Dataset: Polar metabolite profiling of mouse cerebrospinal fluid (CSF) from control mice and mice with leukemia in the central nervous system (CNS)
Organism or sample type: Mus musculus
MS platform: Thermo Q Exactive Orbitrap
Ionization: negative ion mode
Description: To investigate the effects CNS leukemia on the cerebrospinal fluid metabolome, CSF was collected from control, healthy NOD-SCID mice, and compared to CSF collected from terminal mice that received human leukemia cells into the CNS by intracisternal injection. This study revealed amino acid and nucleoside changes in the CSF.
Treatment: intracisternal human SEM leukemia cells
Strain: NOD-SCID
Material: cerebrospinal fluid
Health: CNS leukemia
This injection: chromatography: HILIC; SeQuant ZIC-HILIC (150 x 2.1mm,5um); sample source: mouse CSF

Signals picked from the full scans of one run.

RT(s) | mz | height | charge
1034 | 612.799 | 3.7e7 | 1
1034 | 506.833 | 3.5e7 | -
1034 | 546.825 | 2.6e7 | -
1034 | 824.729 | 2.4e7 | 1
1034 | 718.765 | 1.4e7 | -
1034 | 738.760 | 6.6e6 | -
1034 | 771.748 | 5.6e6 | 1
1037 | 685.779 | 7.4e6 | 1
1038 | 268.924 | 5.9e7 | 1
1038 | 394.966 | 7.7e6 | 1
1038 | 632.795 | 7.6e6 | -
1040 | 294.904 | 9.5e7 | 1
1040 | 347.886 | 4.4e7 | 1
1040 | 367.883 | 4.3e7 | -
1040 | 930.694 | 1.5e7 | -
1040 | 559.816 | 1.1e7 | -
1040 | 665.781 | 8.9e6 | -
1040 | 206.950 | 7.4e6 | -
1040 | 401.872 | 6.5e6 | -
1043 | 440.861 | 5.6e7 | -
1046 | 162.960 | 1.7e8 | -
1046 | 94.981 | 7.7e6 | -
1046 | 202.953 | 7.6e6 | -
1048 | 122.968 | 5.6e7 | -
1048 | 80.012 | 1.3e7 | -
1048 | 140.978 | 8.6e6 | -
1056 | 355.873 | 5.5e6 | -
1057 | 408.856 | 5.9e6 | 1
1057 | 522.807 | 6.1e6 | 1
1060 | 456.835 | 7.8e6 | 1
1061 | 416.843 | 1.3e7 | -
1061 | 350.871 | 1.3e7 | -
1064 | 244.906 | 1.7e7 | 1
1065 | 310.878 | 1.4e7 | 1
1067 | 204.913 | 1.3e7 | -
1069 | 178.934 | 9.9e6 | -
1077 | 94.981 | 9.4e6 | -
1080 | 394.966 | 9.7e6 | 1
1085 | 105.019 | 8.0e6 | -
1096 | 105.019 | 8.7e6 | -
1096 | 135.030 | 8.0e6 | -
1098 | 394.966 | 9.9e6 | 1
1108 | 135.030 | 9.2e6 | -
1114 | 105.019 | 1.1e7 | -
1118 | 94.981 | 9.3e6 | -
1124 | 105.019 | 1.1e7 | -
1124 | 94.981 | 9.2e6 | -
1132 | 105.019 | 1.1e7 | -
1137 | 94.981 | 9.2e6 | -
1145 | 394.966 | 3.0e7 | 1
1152 | 94.981 | 9.7e6 | -
1154 | 394.966 | 7.0e7 | 1
1154 | 105.019 | 1.3e7 | -
1154 | 306.986 | 5.6e6 | 1
1164 | 105.019 | 1.3e7 | -
1164 | 94.981 | 9.8e6 | 1
1165 | 394.966 | 2.1e8 | 1
1165 | 306.986 | 2.5e7 | 1
1165 | 257.982 | 1.1e7 | 1
1165 | 135.030 | 9.6e6 | -
1165 | 416.948 | 8.6e6 | 1
1168 | 94.981 | 9.2e6 | -
1180 | 394.966 | 2.6e7 | 1
1180 | 94.981 | 9.5e6 | -
1183 | 135.030 | 1.1e7 | -
1186 | 394.966 | 3.3e7 | 1
1188 | 105.019 | 1.3e7 | -
1195 | 94.981 | 9.6e6 | -
1196 | 105.019 | 1.3e7 | -
1209 | 135.030 | 1.0e7 | -
1214 | 105.019 | 1.4e7 | -
1218 | 135.030 | 1.1e7 | -
1218 | 94.981 | 1.0e7 | -
1225 | 394.966 | 8.8e6 | 1
1226 | 105.019 | 1.6e7 | -
1226 | 135.030 | 1.2e7 | -
1229 | 94.981 | 1.0e7 | -
1239 | 94.981 | 1.0e7 | -
1247 | 135.030 | 1.1e7 | -
1247 | 94.981 | 9.5e6 | -
1252 | 94.981 | 9.3e6 | -
